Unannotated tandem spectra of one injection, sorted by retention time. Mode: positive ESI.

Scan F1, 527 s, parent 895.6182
895.6118	100
893.6411	20
891.6418	13
893.5904	13
175.1313	12
892.6588	12
893.1427	10
233.1713	9
157.1157	6
721.4929	6
479.3705	6
491.3195	5
795.5342	5
466.8397	5
723.4620	5
318.1620	5
838.9012	5
291.2137	5
426.1635	5
663.4434	5
730.3985	5
235.1670	4

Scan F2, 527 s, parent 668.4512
668.4553	100
117.0910	42
665.4516	34
387.2205	21
101.0936	21
666.4741	20
664.9472	19
621.4149	15
133.0792	15
281.9454	14
411.3160	14
499.3600	14
166.1317	14
390.3428	14
108.0829	13
359.7018	13
651.4404	13
196.1413	13
623.9938	13
465.3559	12
665.3987	12
284.2850	12

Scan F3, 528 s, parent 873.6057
873.6031	100
871.6187	26
869.6495	6
157.0867	6
157.1259	5
787.5433	5
505.3309	5
870.6873	5
117.0888	4
324.7293	4
870.6558	4
871.1516	4
81.0291	4
869.5757	4
224.1709	4
237.1336	4
871.1079	4
674.5359	4
870.6082	4
184.0667	4
679.4603	4
854.5787	4

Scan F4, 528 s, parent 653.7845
651.4131	100
137.1064	62
108.0863	58
411.3641	56
115.0802	42
401.2179	32
265.2684	31
117.0896	30
235.1746	30
477.2942	30
138.1028	29
378.2519	28
464.3403	27
545.3823	27
650.5114	27
650.5753	27
264.2711	25
627.8664	25
133.0845	24
301.7104	24
367.2456	23
589.3981	23

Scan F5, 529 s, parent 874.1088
874.1051	100
871.6133	13
872.6055	9
870.6906	4
175.1340	4
100.0826	3
869.6277	3
871.1046	3
87.0463	3
872.1329	3
273.1936	2
705.1927	2
871.1497	2
109.0650	2
679.4540	2
505.3303	2
861.6531	2
563.3782	2
871.4340	2
291.7201	2
389.2604	2
861.9431	2

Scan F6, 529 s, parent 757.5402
757.5442	100
755.5786	10
755.5176	6
755.4737	5
755.8271	4
753.5515	4
391.2917	4
469.8769	4
99.0423	3
204.1591	3
268.1650	3
754.4890	3
113.0706	3
501.2625	3
585.3902	3
367.2644	3
605.4250	3
108.0841	3
281.1307	3
534.3600	3
167.0986	3
224.1668	3

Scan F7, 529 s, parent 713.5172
713.5182	100
711.5309	6
710.6309	4
186.1267	3
215.1472	3
468.2975	2
131.0883	2
697.3776	2
99.0753	2
475.3115	2
654.4203	2
244.1549	2
282.2115	2
710.5467	2
696.5956	2
711.6677	2
109.1016	2
655.0085	2
417.2179	2
709.4860	2
710.7966	2
345.1969	2

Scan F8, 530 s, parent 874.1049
874.1038	100
871.6297	17
872.6028	10
872.1321	9
871.1281	7
262.1975	7
870.5828	6
870.6601	5
151.1136	5
186.1257	4
447.2953	4
184.8852	4
791.9656	4
573.3964	3
184.0799	3
289.0814	3
115.0742	3
181.1190	3
117.0896	3
366.7780	3
502.3091	3
737.4893	3

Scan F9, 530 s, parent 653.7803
653.7779	100
651.4295	27
401.2271	20
264.2661	17
117.0916	14
651.5164	13
650.5128	12
601.4028	11
324.7214	11
375.2360	11
635.5869	11
186.1201	10
639.0829	10
157.1229	10
252.0244	10
650.6321	10
651.3445	10
389.2520	9
137.0587	9
137.1029	9
620.9385	9
101.0550	9

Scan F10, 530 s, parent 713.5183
713.5176	100
711.5428	2
710.5607	2
227.2067	1
513.3345	1
267.1812	1
489.3016	1
709.9850	1
228.2021	1
630.3680	1
711.9586	1
277.1791	1
99.0813	1
265.1635	1
361.2443	1
444.8263	1
379.2411	1
427.2482	1
709.5900	1
562.9531	1
117.0909	1
640.9581	1

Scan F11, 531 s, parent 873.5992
873.6022	100
871.6365	7
871.5758	5
871.1240	4
563.3753	4
869.6136	4
870.6333	4
837.0173	3
222.9745	3
713.5037	3
737.4957	3
137.0652	3
183.0648	3
224.1737	3
738.4857	3
776.4858	3
668.5932	2
331.2064	2
615.4299	2
101.0955	2
186.1250	2
591.3376	2

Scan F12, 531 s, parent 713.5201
713.5195	100
711.5369	5
394.2370	3
117.0911	3
513.3417	3
711.5089	3
711.4322	2
396.3552	2
108.0847	2
175.1346	2
487.3108	2
172.1070	2
81.0272	2
497.3154	1
711.9346	1
117.0717	1
710.5527	1
222.1610	1
101.0981	1
237.1144	1
323.7313	1
335.2151	1

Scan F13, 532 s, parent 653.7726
653.7681	100
401.2309	88
117.0918	26
411.3669	22
637.9136	21
133.0881	20
651.3887	20
651.4410	20
482.3235	19
651.5158	18
395.2494	16
215.1518	16
336.8826	16
633.4689	15
650.5136	15
171.1141	15
402.2231	15
429.2419	14
447.2948	14
471.7672	14
143.0838	14
505.3364	14

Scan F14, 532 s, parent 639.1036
639.1028	100
637.4226	35
233.1756	31
175.1331	29
117.0925	25
636.4519	22
101.0965	21
505.3262	20
389.2499	19
115.0740	18
327.1635	17
288.1931	16
306.1988	16
155.1090	15
637.5131	15
123.1121	15
626.4130	15
173.1313	14
194.1391	14
283.2881	14
316.0878	14
413.3714	14

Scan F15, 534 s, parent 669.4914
669.4924	100
667.4607	3
115.0780	2
666.5077	2
117.0902	2
667.5761	2
259.1560	1
662.6457	1
155.0978	1
667.1270	1
201.1304	1
342.2402	1
666.4108	1
108.0858	1
234.8344	1
280.2072	1
288.7024	1
305.2196	1
652.0681	1
226.1681	1
258.2190	1
185.0979	1

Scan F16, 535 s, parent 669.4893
669.4901	100
666.4448	6
117.0893	6
667.4771	6
631.4243	5
667.5323	5
396.2549	4
99.0778	4
108.0844	4
667.4037	4
613.4091	3
291.2438	3
273.1901	3
412.2559	3
173.0747	3
506.3347	3
563.3884	3
631.6155	3
371.2468	2
471.2865	2
133.0858	2
229.1436	2

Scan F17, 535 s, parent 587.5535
587.5477	100
585.4744	21
586.0508	16
393.9652	9
87.0434	8
233.1735	6
327.2587	5
302.1828	5
378.2528	5
160.9527	4
243.0427	4
239.1012	4
432.1171	4
193.0432	4
243.9432	4
171.1007	4
173.1223	4
329.2054	4
349.9636	4
418.7494	4
439.2653	4
198.1379	4

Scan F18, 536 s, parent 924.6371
922.0109	100
924.6371	52
923.0084	27
677.9808	13
789.9886	13
922.6628	11
923.1053	7
565.9333	6
921.8604	5
195.1444	5
545.0009	4
815.5087	4
232.1618	4
679.4652	4
141.0939	4
282.1143	4
529.2770	4
625.5094	4
817.0717	4
187.9451	4
467.3256	4
555.3760	4

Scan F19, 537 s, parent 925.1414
922.0137	100
925.1387	67
923.0150	34
789.9960	12
922.6371	11
923.6321	10
923.1910	8
921.6871	7
99.0762	7
545.9471	6
541.3319	6
433.9186	5
678.0050	5
921.9162	5
273.1862	5
565.9703	5
679.4524	5
679.9944	4
519.3785	4
157.1184	4
277.1903	4
885.1231	4

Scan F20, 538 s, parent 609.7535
609.7460	100
606.5968	59
607.3890	54
607.4702	40
108.0847	38
117.0909	35
89.0587	28
607.5939	25
157.1284	23
195.1479	22
175.1323	20
157.1059	19
563.3752	18
607.2817	18
608.0621	18
99.0813	17
233.1783	17
166.1261	16
237.1106	16
219.1651	15
487.3202	15
130.0977	15

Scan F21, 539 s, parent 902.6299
902.6254	100
900.1704	9
899.6156	9
273.2060	8
900.6479	7
115.0738	7
313.2315	6
883.6350	5
116.0774	5
898.5681	5
900.2504	5
795.5458	5
899.0256	5
164.0810	4
687.8062	4
901.0643	4
101.0611	4
483.3620	4
117.0912	4
360.2508	4
384.7427	4
863.5502	4

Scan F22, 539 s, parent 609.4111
609.4141	100
606.5926	23
607.3895	14
607.4605	12
175.1347	12
287.1934	12
607.5745	11
607.4278	10
606.5555	10
137.1084	9
195.1499	9
282.2778	8
433.2947	8
173.0760	8
353.2527	8
398.2974	8
81.0303	8
157.1256	8
216.1690	7
347.7271	7
411.7834	7
255.2060	7

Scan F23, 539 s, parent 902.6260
902.6257	100
899.6347	9
900.6619	8
505.2811	5
900.1593	5
175.1319	4
715.4953	4
320.2554	4
159.1368	3
873.5952	3
828.0425	3
338.2889	3
339.1522	3
659.0746	3
549.4203	3
99.0811	3
137.1050	3
308.2381	3
483.3709	3
764.9704	3
291.2181	2
350.2214	2

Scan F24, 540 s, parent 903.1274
903.1265	100
901.6236	14
900.1700	8
900.6586	7
206.1434	7
899.6846	6
118.0931	5
901.5143	5
901.4467	4
610.1854	4
257.1550	4
869.9014	4
278.1377	3
854.5951	3
900.7657	3
207.1093	3
228.0861	3
824.4518	3
456.3206	3
896.5124	3
398.9061	3
508.1685	3

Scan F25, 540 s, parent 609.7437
609.7479	100
606.6038	32
607.6019	17
215.1466	12
447.2918	12
280.2641	10
297.1542	10
607.4935	10
282.2734	9
248.1643	9
117.0966	8
604.5248	8
108.0839	8
479.6718	8
195.8006	7
375.7171	7
505.3319	7
497.2669	7
150.1011	7
154.0516	7
247.8350	7
279.1375	6

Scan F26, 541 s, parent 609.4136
609.4094	100
606.5897	51
310.3163	18
282.2802	13
175.1320	12
331.2060	11
607.6035	11
505.3409	10
102.0683	9
238.1401	9
606.9410	8
166.1267	8
247.8334	8
291.2202	8
308.3017	8
137.0530	8
605.5320	7
175.0922	7
549.3568	7
564.3768	7
248.2376	7
302.2073	7

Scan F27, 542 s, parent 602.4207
411.3611	100
317.1713	36
412.3622	27
319.1844	8
380.2457	8
525.8432	8
273.1822	8
81.0303	7
215.1495	7
99.0795	7
447.2992	6
600.4185	6
496.3203	6
351.2182	6
228.8143	5
302.7144	5
157.1005	5
556.4923	5
599.6686	5
326.3195	5
399.3004	5
583.8956	5

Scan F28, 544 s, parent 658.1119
658.1121	100
655.5052	16
117.0871	10
404.2430	10
234.8407	9
224.1724	7
403.2475	6
171.0982	6
186.1253	6
429.2788	6
433.2975	6
505.3304	6
274.8458	6
438.7800	5
196.1398	5
240.1174	5
244.1678	5
155.0051	5
481.4700	5
583.4562	5
654.4932	5
266.1822	5

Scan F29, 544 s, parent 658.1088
658.1108	100
108.0839	10
655.3511	10
175.1381	9
656.5267	8
411.3672	8
233.1715	7
655.5071	7
654.9876	7
99.0800	7
166.1267	7
654.5223	6
654.9562	6
390.3118	6
655.4589	6
137.0993	6
643.4581	6
403.2354	6
255.1592	5
206.1383	5
395.2905	5
401.2310	5

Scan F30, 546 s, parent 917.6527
917.6570	100
915.6441	47
790.0068	40
677.9825	31
117.0914	27
913.6998	25
329.9770	23
804.0880	22
433.9451	21
309.1975	21
411.9334	21
247.9370	19
137.1106	19
655.9769	19
130.1003	18
195.1516	18
459.3877	18
244.1632	18
692.9776	18
890.0500	18
914.5938	18
245.1337	17

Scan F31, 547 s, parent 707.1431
707.1437	100
705.5108	34
703.4875	19
117.0931	15
704.5585	12
94.0691	11
302.7046	10
175.1302	10
99.0826	10
703.5574	9
649.4333	9
90.0692	9
324.2323	8
327.2000	8
390.2691	8
671.4478	8
137.1332	8
194.1167	8
161.1330	7
332.8986	7
450.3026	7
460.3420	7

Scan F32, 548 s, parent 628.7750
195.8033	100
108.0849	73
99.0787	55
447.2976	53
188.1429	50
175.1225	47
371.3657	40
505.3759	36
117.0863	35
224.1644	35
157.1224	34
215.1516	34
302.2136	32
101.0774	30
625.4145	30
626.3777	30
483.3634	29
186.1228	28
101.0913	27
310.3204	27
497.3539	27
627.2667	27

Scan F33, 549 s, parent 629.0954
629.0920	100
117.0902	27
186.1220	24
166.1246	20
175.1329	16
627.5121	14
247.8311	12
626.4598	12
108.0845	12
244.1660	12
206.1289	10
626.3175	10
627.4182	10
291.2198	9
447.2914	9
115.0744	9
222.1293	9
491.3262	9
176.7898	8
233.1676	8
563.3778	8
228.8174	8

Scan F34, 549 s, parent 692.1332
692.1378	100
689.4891	16
175.1370	12
454.9624	12
608.4061	11
137.1057	11
101.0968	10
688.4383	8
690.5420	8
133.0777	8
412.3435	8
243.1536	8
309.0982	8
358.7686	8
121.0684	7
690.5098	7
295.1994	7
447.2935	7
244.1602	7
609.3979	7
648.7057	7
108.0863	6

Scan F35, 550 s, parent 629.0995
629.0911	100
108.0881	16
244.1679	15
81.0302	14
137.1070	11
621.4196	11
627.4941	11
116.0756	11
627.4448	10
233.1515	9
626.0193	8
101.0821	8
175.1315	7
195.8023	7
247.8323	7
115.0741	7
224.1654	6
622.1069	6
157.1030	6
186.1232	6
275.1562	6
614.4326	6

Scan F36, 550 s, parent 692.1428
692.1362	100
166.1267	26
689.5492	21
690.4978	19
184.8857	17
305.8705	17
549.3605	16
214.1342	16
458.3065	16
361.2289	15
318.2213	14
175.1414	14
484.3382	13
302.2227	13
607.0557	13
690.6250	13
290.1645	12
689.9828	12
115.0885	12
679.4633	12
690.1506	12
407.3683	11

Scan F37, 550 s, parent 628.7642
628.7588	100
273.1919	13
625.4474	11
117.0891	11
87.0417	9
233.1749	8
626.5247	8
244.1659	7
175.1328	6
625.5067	6
264.1855	6
151.1025	6
621.4167	6
101.0967	5
625.3890	5
438.2989	5
190.8940	5
157.1247	5
286.8589	5
625.0319	5
191.9039	4
467.3013	4

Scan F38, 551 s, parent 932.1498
932.1434	100
930.6379	22
929.1617	12
929.6654	12
115.0697	7
175.1333	7
563.3834	6
679.4434	6
808.1121	6
805.5963	6
273.1805	5
438.2890	5
693.3929	5
205.1528	5
399.2875	5
928.6354	5
204.1562	5
630.4219	5
877.9429	5
850.5485	5
231.1696	5
262.2019	5

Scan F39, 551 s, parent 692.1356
692.1372	100
689.5306	21
117.0947	16
166.1303	12
330.2311	11
690.4816	11
158.1206	10
297.8145	10
562.3749	10
637.4830	10
80.9511	9
545.3702	9
689.4631	9
82.9488	8
244.1755	8
287.7787	8
108.0787	8
243.1861	8
299.2123	8
447.2953	8
133.0843	8
157.1341	8

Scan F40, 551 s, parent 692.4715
692.4662	100
117.0888	14
108.0838	11
689.5292	11
118.0938	11
689.4800	10
267.1232	10
115.0727	10
583.2999	9
689.4536	8
293.2094	8
394.2443	8
689.7056	8
131.0843	8
191.1453	8
442.9229	8
475.2915	8
673.5438	8
361.2655	7
267.1729	7
396.3755	7
505.3351	7

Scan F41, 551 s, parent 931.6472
931.6472	100
929.6799	6
679.4468	6
233.1793	5
869.5465	5
930.1118	5
851.6010	4
929.4194	4
159.1068	4
175.1459	4
913.9957	4
617.6125	4
763.5038	4
928.7064	4
529.2883	3
271.1382	3
424.7388	3
353.8399	3
409.2881	3
737.5016	3
927.6671	3
89.0586	3

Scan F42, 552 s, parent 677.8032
675.4524	100
675.4987	100
87.0437	80
286.8507	80
447.2967	71
273.1844	68
380.2213	68
115.0762	61
114.0675	59
291.2074	59
199.1460	58
175.1293	56
192.0960	56
195.8038	56
346.1729	56
674.9803	53
75.0479	51
116.0781	51
133.0820	51
649.4465	51
264.2682	49
445.3017	49

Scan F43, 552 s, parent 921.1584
117.0893	100
677.9811	88
853.6004	71
917.6161	66
622.4271	60
917.1041	51
679.4594	51
680.4583	43
918.6968	43
215.1422	41
233.1749	39
291.2206	37
389.2943	36
918.9639	34
919.2928	34
87.0402	31
273.1869	31
919.6410	31
360.2596	29
175.1301	29
620.4061	29
322.2223	28

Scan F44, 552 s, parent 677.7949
677.7949	100
137.1061	25
117.0896	21
505.3406	20
675.4771	20
108.0828	16
115.0717	14
437.3088	14
675.5360	13
175.1346	12
327.2512	12
622.4255	12
272.1831	11
101.0949	11
661.5926	11
262.1959	10
540.8794	10
380.7484	10
95.0845	10
674.9965	10
675.3938	10
482.3378	9

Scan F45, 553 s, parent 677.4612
677.4601	100
117.0918	13
166.1273	13
563.3728	12
215.1500	10
675.4766	9
621.4200	8
371.2401	8
316.2153	7
296.8665	7
87.0434	7
389.2520	7
157.1312	7
674.4536	7
153.0761	6
267.1769	6
674.5704	6
258.1657	6
388.7142	6
644.1783	6
265.1025	6
460.8266	6

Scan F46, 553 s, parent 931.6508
931.6443	100
929.6736	10
928.6736	6
929.1498	6
211.1506	5
593.0833	5
853.5621	4
818.6692	4
117.0924	4
737.5193	4
788.8265	4
891.9337	4
466.2719	4
741.5692	4
289.1261	4
527.3529	4
767.5850	4
101.0949	4
812.2239	4
905.5159	4
926.1380	4
544.9698	3

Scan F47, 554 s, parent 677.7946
677.7898	100
674.4836	20
166.1302	14
175.1296	13
117.0907	12
391.2514	11
675.5126	11
676.1286	10
137.1079	10
101.0941	8
89.0592	8
347.2155	8
674.9676	8
675.4572	8
563.3766	7
674.7592	7
195.1515	7
400.7579	7
605.9145	7
87.0422	6
147.0893	6
133.0891	6

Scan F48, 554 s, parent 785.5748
785.5698	100
782.2953	26
184.0746	23
117.0882	18
264.1818	18
783.5905	17
273.2133	17
356.0780	14
782.6113	14
206.1382	13
529.3732	13
783.5443	12
214.1124	12
532.3735	12
635.4058	12
293.2000	11
292.2163	10
446.2845	10
452.2791	10
456.3208	10
515.3506	10
729.4986	10

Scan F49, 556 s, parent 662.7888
662.7798	100
175.1330	26
108.0849	25
660.4697	24
117.0927	23
115.0728	21
233.1736	21
215.1512	19
244.1655	17
291.2152	15
235.1822	13
659.4354	12
267.1796	12
375.2166	12
422.3605	11
255.1760	11
302.1982	11
389.2601	11
659.0257	11
137.1064	10
504.3345	10
564.3956	10

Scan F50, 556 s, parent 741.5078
741.5000	100
151.0703	11
739.5707	11
739.1836	10
485.2871	9
283.2655	8
431.2970	8
732.5806	8
433.2737	7
739.0320	7
739.5067	7
315.2258	6
468.8562	6
596.3647	6
328.2261	6
419.0004	6
186.1179	6
317.2200	6
123.1233	6
687.0710	6
388.2578	5
561.3956	5

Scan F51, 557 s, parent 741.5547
741.5493	100
739.5415	20
117.0887	19
739.6331	15
529.3657	11
719.6307	11
157.1102	10
214.1645	9
739.0189	9
738.5162	9
438.2822	9
324.8822	8
485.2890	8
130.0935	8
137.1080	8
438.3499	8
582.8729	8
89.0607	7
157.0853	7
215.1462	7
283.2756	7
414.2232	7

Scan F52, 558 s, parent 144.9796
121.9654	100
131.9608	36
144.9820	27

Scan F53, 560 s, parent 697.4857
697.4949	100
695.4570	20
695.5111	18
206.1439	14
299.1805	14
491.3173	14
694.9623	13
283.2617	13
438.2907	13
217.1035	13
391.2541	12
87.0394	12
695.0023	12
648.4214	11
666.6127	11
166.1289	11
441.2810	11
151.0724	10
339.9098	10
396.2200	10
396.2445	10
428.0164	10

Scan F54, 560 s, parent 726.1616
726.1564	100
712.4979	26
686.4344	24
723.5148	22
157.1037	21
303.2135	20
296.1885	20
724.4825	19
215.8174	18
271.2155	18
568.9329	18
723.4701	16
724.4045	16
247.8276	15
266.1834	15
379.2096	15
204.1531	14
558.4714	14
723.3986	14
244.1801	14
195.1412	13
97.0646	13

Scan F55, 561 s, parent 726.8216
726.8314	100
724.5078	31
723.4785	22
115.0729	20
389.2615	19
526.3296	18
685.4417	16
417.2267	15
355.2780	14
108.0858	14
443.2727	14
379.7325	13
384.2545	13
468.3092	13
723.5516	13
725.1716	13
137.1012	12
547.3568	12
633.2619	12
633.8085	12
133.0853	11
215.1463	11

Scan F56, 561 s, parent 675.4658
675.4635	100
673.5071	21
672.9791	19
175.1313	13
672.5604	12
673.5743	10
671.5741	9
281.8809	7
137.1064	7
418.2769	7
410.2687	7
661.5316	7
115.0814	7
592.3890	7
375.2688	7
673.0921	7
244.1614	6
439.9344	6
602.5129	6
360.2476	6
490.8247	6
591.3147	6

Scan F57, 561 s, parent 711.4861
711.4767	100
709.5130	22
117.0921	17
709.4539	15
393.1888	14
252.0814	12
253.1616	12
208.1395	12
347.1909	12
157.1340	11
678.4464	11
651.3386	10
160.1444	10
405.2456	10
709.2329	10
281.8433	10
420.2926	10
438.2869	10
301.1911	9
215.1514	9
255.1784	9
709.8392	9

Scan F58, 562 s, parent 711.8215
711.8179	100
709.4811	15
117.0937	13
99.0796	11
709.7310	10
563.3729	10
709.9911	10
474.2917	10
708.4854	10
709.5463	9
709.3709	9
708.9888	8
710.1480	8
107.0862	8
243.8132	8
279.1948	8
101.0978	8
283.2640	8
195.8072	8
331.2065	8
446.3167	8
507.3647	7

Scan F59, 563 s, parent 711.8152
711.8124	100
709.4753	51
709.8379	31
166.1264	29
709.9921	28
584.4138	21
264.1815	20
709.3981	20
709.5267	20
248.1669	19
410.3083	18
231.1581	18
491.3098	18
299.1816	17
709.5906	17
267.1883	16
429.2591	16
709.9413	16
415.2997	15
447.2965	15
637.4174	15
692.7073	15

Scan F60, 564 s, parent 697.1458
697.1364	100
695.4846	47
195.8049	29
695.2272	27
215.1467	20
547.3720	17
166.1320	16
325.2197	15
690.4946	15
694.9606	13
690.0209	12
695.3680	12
180.1146	11
637.7446	11
347.2036	11
456.8096	11
195.1508	10
267.1747	10
513.4186	10
449.1360	10
692.2868	10
441.3221	9

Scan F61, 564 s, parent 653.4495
653.4507	100
108.0838	18
115.0735	16
179.1201	16
431.2959	15
81.0270	14
621.4102	14
410.2776	13
324.2220	12
137.0993	12
449.3239	12
650.9818	12
402.2750	12
534.1344	12
651.3240	12
650.4996	11
411.3075	11
650.4637	11
268.1221	10
306.6894	10
491.3158	10
621.5317	10

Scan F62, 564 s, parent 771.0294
771.0323	100
769.0502	21
711.8078	20
108.0851	20
768.5712	17
263.2578	16
752.6102	15
711.4883	15
118.0951	13
767.5815	13
262.2525	12
769.1557	12
768.0462	12
767.5103	12
768.6216	11
753.6102	10
99.0790	10
175.1329	10
283.2632	10
606.3609	9
271.0606	9
590.5475	9

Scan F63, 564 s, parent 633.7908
631.4428	100
631.9462	73
195.8045	26
108.0865	22
117.0908	17
563.3798	12
323.2826	11
157.1053	11
215.1597	11
253.8384	10
506.3487	10
216.1602	9
176.7929	9
201.1231	9
352.9826	9
99.0850	8
237.1115	8
331.7532	8
377.2203	8
195.1449	8
215.8168	8
428.2974	8
